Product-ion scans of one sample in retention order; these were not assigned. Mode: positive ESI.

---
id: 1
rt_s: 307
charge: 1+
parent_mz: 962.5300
masses: [339.2679, 357.2786, 375.2895, 392.3155]
heights: [11, 100, 6, 49]

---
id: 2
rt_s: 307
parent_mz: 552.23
masses: [395.2246, 413.2364, 431.2465, 493.1925, 511.2035, 529.2141, 547.2240]
heights: [8, 21, 5, 25, 38, 100, 12]

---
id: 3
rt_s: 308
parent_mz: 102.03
masses: [79.0185, 88.0237, 97.0288]
heights: [100, 61, 4]

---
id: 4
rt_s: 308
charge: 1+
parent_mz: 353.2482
masses: [81.0702, 83.0861, 95.0862, 126.0913, 143.0857, 145.1010, 157.1013, 159.1171, 183.1168, 197.1324, 209.1320, 211.1485, 213.1631, 225.1633, 227.1427, 235.1480, 243.1378, 245.1535, 253.1586, 271.1690, 285.1860, 293.1356, 297.1841, 307.2423, 311.2002, 317.2279, 335.2376, 353.2490]
heights: [1, 1, 2, 3, 2, 2, 2, 2, 1, 2, 1, 2, 1, 3, 2, 7, 5, 9, 11, 26, 4, 2, 7, 7, 2, 9, 20, 100]

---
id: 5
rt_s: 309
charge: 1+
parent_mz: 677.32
masses: [192.1017, 204.1018, 289.1541, 301.1543, 315.1697, 317.1856, 327.1700, 387.1545, 389.1703, 516.2117, 534.2227, 615.3168, 677.3159]
heights: [21, 20, 5, 100, 30, 13, 25, 43, 20, 5, 8, 5, 22]

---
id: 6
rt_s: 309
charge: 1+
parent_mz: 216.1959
masses: [87.0446, 156.1747, 170.0601, 174.1852, 198.1851, 216.1961]
heights: [6, 13, 6, 100, 15, 47]

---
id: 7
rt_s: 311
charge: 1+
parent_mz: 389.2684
masses: [145.1012, 192.1018, 218.0814, 220.0966, 227.1431, 243.1377, 245.1536, 264.0865, 271.1691, 307.2417, 317.2259, 325.2519, 335.2366, 343.1648, 353.2472, 371.2578, 389.2685]
heights: [5, 11, 5, 10, 4, 8, 11, 19, 10, 10, 6, 5, 29, 6, 100, 69, 23]

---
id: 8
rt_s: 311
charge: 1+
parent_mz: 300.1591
masses: [84.0813, 86.0970, 112.0760, 141.0698, 164.1069, 169.0647, 173.0597, 187.0751, 197.0596, 215.0701, 300.1591]
heights: [7, 15, 100, 4, 13, 16, 6, 13, 8, 62, 76]

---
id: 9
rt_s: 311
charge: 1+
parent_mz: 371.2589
masses: [89.0602, 133.0860, 145.1010, 147.1166, 177.1124, 243.1375, 245.1541, 271.1690, 307.2415, 317.2276, 325.2520, 335.2370, 353.2471, 371.2587]
heights: [13, 10, 6, 4, 6, 5, 5, 4, 4, 5, 4, 25, 84, 100]

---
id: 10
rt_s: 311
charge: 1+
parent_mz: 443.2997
masses: [81.0707, 85.0653, 89.0602, 95.0856, 99.0809, 109.1014, 113.0963, 133.0860, 133.1012, 145.1011, 159.1169, 201.1272, 203.1433, 219.1381, 221.1537, 237.1478, 259.1689, 261.1842, 273.1847, 279.1954, 287.1999, 305.2478, 353.2477, 371.2581, 389.2690, 407.2792, 425.2875, 443.2994]
heights: [16, 16, 12, 23, 27, 13, 13, 9, 12, 13, 12, 12, 14, 9, 13, 16, 10, 25, 9, 10, 11, 18, 23, 47, 59, 100, 30, 17]

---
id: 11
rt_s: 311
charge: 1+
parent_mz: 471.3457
masses: [81.0705, 95.0860, 98.9845, 107.0861, 119.0858, 121.1012, 147.1167, 159.1170, 161.0593, 165.0913, 173.0210, 173.1323, 175.1484, 177.1643, 187.1478, 189.1634, 201.1635, 203.1791, 205.1585, 219.1743, 265.1792, 355.2631, 395.3303, 407.3307, 425.1940, 425.3408, 430.2648, 453.3397]
heights: [11, 16, 14, 12, 15, 14, 13, 11, 11, 14, 14, 11, 18, 23, 14, 14, 39, 17, 100, 17, 13, 19, 16, 88, 13, 75, 12, 47]

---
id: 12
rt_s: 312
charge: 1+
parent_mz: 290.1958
masses: [95.0861, 109.1017, 135.1170, 153.1274, 184.1694, 213.1483]
heights: [11, 6, 30, 100, 23, 67]

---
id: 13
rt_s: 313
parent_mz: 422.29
masses: [130.0653, 168.1018, 180.1018, 243.1374, 293.1859, 299.1396, 323.2357, 333.2197, 351.2315, 369.2421, 387.2525, 405.2632, 422.2951]
heights: [14, 6, 4, 13, 13, 7, 11, 7, 31, 100, 86, 57, 17]

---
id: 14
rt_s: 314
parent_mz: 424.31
masses: [335.2366, 353.2472, 371.2578, 389.2679, 424.3059]
heights: [9, 37, 100, 12, 26]

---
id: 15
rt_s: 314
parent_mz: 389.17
masses: [192.1016, 218.0812, 220.0965, 243.1378, 245.1534, 248.0915, 264.0864, 271.1689, 307.2416, 317.2259, 325.2523, 335.2364, 343.1646, 353.2470, 371.2576, 389.1660]
heights: [20, 9, 18, 8, 7, 5, 34, 8, 10, 8, 6, 37, 12, 100, 79, 7]

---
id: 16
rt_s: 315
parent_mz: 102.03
masses: [79.0185, 88.0237]
heights: [100, 55]

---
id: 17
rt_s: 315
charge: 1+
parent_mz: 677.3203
masses: [192.1017, 204.1019, 289.1544, 301.1544, 313.1529, 315.1699, 317.1857, 327.1703, 387.1544, 389.1696, 480.2472, 516.2115, 534.2208, 589.3011, 615.3146, 677.3135]
heights: [21, 20, 6, 100, 4, 29, 11, 25, 41, 21, 5, 6, 7, 5, 4, 28]

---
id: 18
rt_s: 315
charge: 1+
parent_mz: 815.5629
masses: [335.2366, 337.2520, 353.2472, 355.2629, 371.2578, 372.2610, 373.2733, 389.2678]
heights: [4, 6, 21, 100, 60, 7, 85, 8]

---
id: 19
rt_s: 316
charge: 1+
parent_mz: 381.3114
masses: [275.2005, 292.2265, 321.1667, 346.2738, 363.3000, 381.3109]
heights: [7, 14, 12, 25, 100, 82]

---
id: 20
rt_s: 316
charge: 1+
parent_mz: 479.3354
masses: [81.0704, 85.0655, 89.0599, 93.0703, 95.0860, 99.0809, 109.1013, 119.0854, 133.0858, 133.1011, 134.1090, 135.1166, 139.1113, 161.1321, 175.1116, 185.1320, 193.1232, 203.1428, 221.1530, 287.1996, 299.1675, 347.2218, 359.1894, 407.2947, 425.3112, 443.3173, 461.3214, 479.3397]
heights: [27, 8, 8, 8, 23, 22, 16, 14, 15, 40, 8, 17, 18, 15, 8, 15, 8, 9, 15, 23, 8, 9, 9, 22, 27, 39, 27, 100]

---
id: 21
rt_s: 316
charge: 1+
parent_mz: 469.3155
masses: [81.0705, 85.0653, 93.0704, 95.0861, 99.0809, 109.1018, 133.0854, 133.1011, 135.1167, 143.1070, 145.1011, 147.1165, 149.1323, 159.1169, 169.1218, 173.1319, 285.1844, 303.2304, 349.1618, 355.2625, 371.2590, 373.2720, 379.2625, 397.2724, 409.1809, 415.2831, 433.2944, 451.3079]
heights: [30, 13, 30, 27, 56, 17, 26, 31, 27, 30, 14, 18, 18, 27, 15, 13, 14, 13, 48, 73, 15, 36, 18, 15, 49, 60, 100, 75]

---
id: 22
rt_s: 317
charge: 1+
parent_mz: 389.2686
masses: [192.1016, 211.1477, 220.0963, 229.1587, 243.1741, 264.0862, 317.2254, 335.2365, 343.1652, 353.2470, 371.2576, 389.2676]
heights: [7, 4, 7, 6, 4, 13, 6, 38, 4, 98, 100, 18]

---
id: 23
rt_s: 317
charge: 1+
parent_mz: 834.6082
masses: [337.2516, 355.2627, 372.2608, 373.2732, 391.2835, 424.3055, 425.3091, 426.3203, 799.5704, 817.5815]
heights: [4, 94, 5, 100, 8, 5, 7, 49, 4, 13]

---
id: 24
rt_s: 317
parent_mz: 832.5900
masses: [353.2470, 355.2626, 371.2577, 373.2729, 389.2684, 424.3053, 426.3194]
heights: [18, 11, 68, 13, 8, 100, 7]

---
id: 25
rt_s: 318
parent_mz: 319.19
masses: [125.0962, 149.0961, 165.0910, 177.0909, 189.0907, 191.1065, 203.1064, 205.1218, 255.1740, 273.1487, 273.1847, 283.1690, 291.1591, 301.1797, 301.2140, 319.1900]
heights: [7, 11, 100, 9, 6, 5, 22, 5, 6, 7, 7, 38, 7, 72, 5, 44]

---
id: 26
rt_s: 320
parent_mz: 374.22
masses: [177.1273, 237.1483, 246.1567, 320.2448, 338.2559, 356.2662]
heights: [8, 32, 4, 6, 7, 100]

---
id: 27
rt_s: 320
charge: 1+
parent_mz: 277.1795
masses: [81.0704, 111.0443, 121.1012, 135.1167, 137.0597, 147.1169, 161.0960, 163.1116, 175.1118, 203.1793, 213.1637, 231.1740, 249.1845, 277.1797]
heights: [6, 13, 6, 8, 100, 6, 6, 4, 6, 11, 5, 18, 14, 32]

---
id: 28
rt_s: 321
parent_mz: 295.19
masses: [95.0860, 111.0442, 121.1013, 135.1169, 137.0597, 203.1793, 231.1741, 235.1305, 249.1844, 277.1796, 277.2154, 295.1902]
heights: [4, 7, 6, 7, 47, 8, 13, 4, 17, 100, 21, 24]

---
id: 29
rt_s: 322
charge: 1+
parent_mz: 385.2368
masses: [97.0652, 101.0600, 131.0857, 147.1165, 159.0803, 161.0964, 173.0959, 185.1325, 213.1274, 225.1279, 231.1378, 309.1846, 321.2210, 331.2052, 349.2159, 350.3056, 367.2264, 367.3307, 385.2373]
heights: [2, 2, 3, 2, 2, 3, 4, 4, 11, 2, 17, 2, 12, 4, 10, 3, 42, 9, 100]

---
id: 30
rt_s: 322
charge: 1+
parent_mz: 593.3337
masses: [180.1018, 253.1948, 303.1701, 343.1649, 344.1727, 468.2490, 469.2572, 575.3591, 593.3309]
heights: [54, 5, 100, 14, 33, 32, 6, 6, 87]

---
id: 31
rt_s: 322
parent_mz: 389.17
masses: [124.0757, 147.1169, 160.0757, 192.1018, 218.0810, 220.0967, 243.1375, 245.1533, 248.0917, 255.2111, 264.0865, 266.1017, 271.1686, 307.2420, 317.1855, 317.2260, 325.2525, 335.2363, 343.1651, 343.2613, 353.2472, 371.2577, 372.2280, 389.1682]
heights: [7, 5, 5, 35, 19, 39, 4, 5, 13, 5, 70, 5, 7, 10, 7, 7, 22, 31, 26, 4, 85, 100, 5, 16]

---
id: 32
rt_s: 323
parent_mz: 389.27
masses: [124.0756, 145.1011, 147.1167, 159.1174, 178.0856, 192.1018, 199.1482, 218.0809, 220.0966, 243.1382, 245.1533, 248.0915, 255.2107, 264.0864, 271.1693, 307.2415, 317.1860, 317.2264, 325.2523, 335.2366, 343.1648, 343.2607, 353.2472, 371.2577, 389.2690]
heights: [8, 5, 6, 4, 5, 41, 5, 18, 39, 6, 6, 15, 5, 73, 6, 11, 8, 6, 24, 29, 24, 5, 80, 100, 49]

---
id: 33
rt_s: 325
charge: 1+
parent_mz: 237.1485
masses: [79.0548, 81.0705, 85.0652, 91.0547, 93.0702, 95.0496, 95.0860, 97.0649, 105.0705, 107.0858, 109.0650, 109.1014, 111.0807, 117.0702, 119.0857, 121.0646, 121.1012, 131.0855, 133.1013, 135.0804, 135.1168, 159.1166, 177.1272, 191.1430, 201.1273, 219.1380, 219.1746, 237.1473]
heights: [13, 16, 10, 19, 40, 56, 41, 16, 18, 32, 13, 24, 10, 28, 34, 34, 23, 26, 31, 22, 40, 52, 100, 13, 10, 28, 10, 46]

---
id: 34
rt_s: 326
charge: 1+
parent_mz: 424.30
masses: [335.2365, 353.2472, 371.2578, 389.2680]
heights: [9, 34, 100, 14]

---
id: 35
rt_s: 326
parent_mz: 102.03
masses: [79.0185, 88.0236]
heights: [100, 59]

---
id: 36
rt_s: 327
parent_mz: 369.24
masses: [95.0859, 97.0650, 107.0862, 109.0652, 145.1009, 161.1328, 163.1122, 173.0964, 197.1323, 199.1479, 209.1330, 213.1642, 215.1431, 223.1486, 227.1434, 233.1529, 293.1904, 305.2250, 311.2009, 323.2366, 333.2207, 351.2308, 369.2426]
heights: [3, 5, 2, 3, 6, 2, 2, 2, 3, 4, 4, 2, 3, 2, 3, 3, 3, 5, 5, 48, 10, 24, 100]

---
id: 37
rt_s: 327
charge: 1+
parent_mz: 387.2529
masses: [97.0652, 311.2002, 323.2365, 333.2209, 351.2316, 369.2422, 387.2527]
heights: [5, 15, 21, 7, 17, 100, 59]

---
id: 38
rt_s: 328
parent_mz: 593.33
masses: [180.1018, 303.1701, 343.1648, 344.1724, 468.2490, 593.3307]
heights: [53, 100, 5, 8, 17, 19]

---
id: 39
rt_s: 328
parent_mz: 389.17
masses: [124.0740, 133.1012, 181.1223, 192.1017, 195.1375, 207.1378, 218.0811, 220.0966, 233.1530, 247.1692, 248.0917, 264.0864, 275.2008, 307.2414, 313.2085, 317.1850, 317.2250, 325.2510, 335.2362, 343.1643, 353.2469, 371.2561, 389.1687]
heights: [5, 5, 5, 25, 5, 6, 13, 30, 5, 5, 10, 52, 5, 8, 4, 6, 7, 14, 35, 18, 91, 100, 10]

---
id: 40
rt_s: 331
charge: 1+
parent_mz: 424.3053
masses: [335.2363, 353.2471, 371.2578, 389.2684, 407.2802, 424.3072]
heights: [11, 42, 100, 15, 5, 25]

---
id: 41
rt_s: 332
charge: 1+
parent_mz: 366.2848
masses: [171.1378, 172.1411, 321.2267, 366.2850]
heights: [100, 90, 9, 15]

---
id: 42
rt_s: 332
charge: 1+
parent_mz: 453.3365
masses: [89.0604, 95.0859, 107.0858, 109.1014, 119.0857, 121.1014, 133.1012, 145.1018, 147.1170, 159.1168, 171.1378, 173.1325, 175.1478, 177.1634, 187.1482, 189.1636, 201.1636, 203.1792, 205.1586, 215.1799, 219.1741, 242.1824, 389.3209, 407.3307, 417.3039, 425.3411, 435.3227, 453.3387]
heights: [9, 11, 9, 12, 9, 9, 8, 7, 11, 9, 100, 11, 10, 13, 15, 47, 44, 16, 63, 8, 13, 9, 7, 70, 8, 22, 13, 70]

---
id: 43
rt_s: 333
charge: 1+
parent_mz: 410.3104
masses: [171.1379, 172.1413, 365.2534, 392.2474, 401.2514, 410.3108]
heights: [100, 61, 9, 5, 5, 27]

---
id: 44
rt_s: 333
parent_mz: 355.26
masses: [81.0705, 95.0859, 107.0858, 109.1015, 121.1013, 133.1013, 135.1169, 145.1010, 147.1168, 149.1324, 159.1166, 161.1323, 163.1479, 175.1482, 199.1480, 201.1635, 203.1793, 213.1635, 215.1792, 227.1791, 245.1534, 259.1691, 273.1844, 309.2572, 319.2421, 327.2679, 337.2521, 355.2629]
heights: [2, 2, 2, 2, 2, 2, 3, 4, 4, 3, 3, 3, 2, 2, 3, 3, 2, 3, 6, 2, 4, 4, 2, 20, 4, 2, 16, 100]

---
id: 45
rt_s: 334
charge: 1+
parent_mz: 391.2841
masses: [147.1168, 161.1323, 199.1481, 201.1636, 213.1636, 215.1792, 255.1741, 259.1690, 309.2573, 319.2421, 327.2679, 337.2522, 355.2629, 373.2734, 391.2838]
heights: [7, 7, 4, 4, 4, 11, 4, 4, 32, 9, 54, 32, 100, 97, 25]

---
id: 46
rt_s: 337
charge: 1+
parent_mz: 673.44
masses: [89.0602, 133.0860, 171.1378, 177.1120]
heights: [13, 12, 100, 4]

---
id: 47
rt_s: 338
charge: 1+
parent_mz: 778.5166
masses: [89.0602, 133.0859, 171.1378, 177.1119, 761.4881, 778.5148]
heights: [16, 15, 100, 5, 7, 22]

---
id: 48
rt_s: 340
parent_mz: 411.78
masses: [89.0602, 127.1118, 133.0859, 171.1379, 177.1121]
heights: [24, 6, 22, 100, 8]

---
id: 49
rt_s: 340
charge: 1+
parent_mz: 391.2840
masses: [149.0234, 159.1167, 309.2568, 319.2417, 327.2679, 337.2522, 355.2628, 373.2734, 391.2838]
heights: [6, 4, 8, 8, 13, 36, 100, 58, 11]

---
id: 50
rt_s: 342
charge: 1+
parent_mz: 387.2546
masses: [95.0860, 105.0703, 119.0859, 145.1012, 147.1167, 243.1381, 305.2257, 323.2365, 333.2209, 341.1492, 351.2314, 369.2421]
heights: [5, 5, 6, 11, 34, 4, 10, 69, 11, 15, 50, 100]

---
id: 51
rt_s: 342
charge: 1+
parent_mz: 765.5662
masses: [337.2524, 339.2679, 355.2629, 357.2786, 373.2736, 375.2886, 391.2838]
heights: [12, 9, 44, 100, 43, 5, 25]

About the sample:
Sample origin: Homo sapiens
Instrument: Q Exactive
Method: Q Exactive
Material: feces
Dataset: AMG SeedGrant
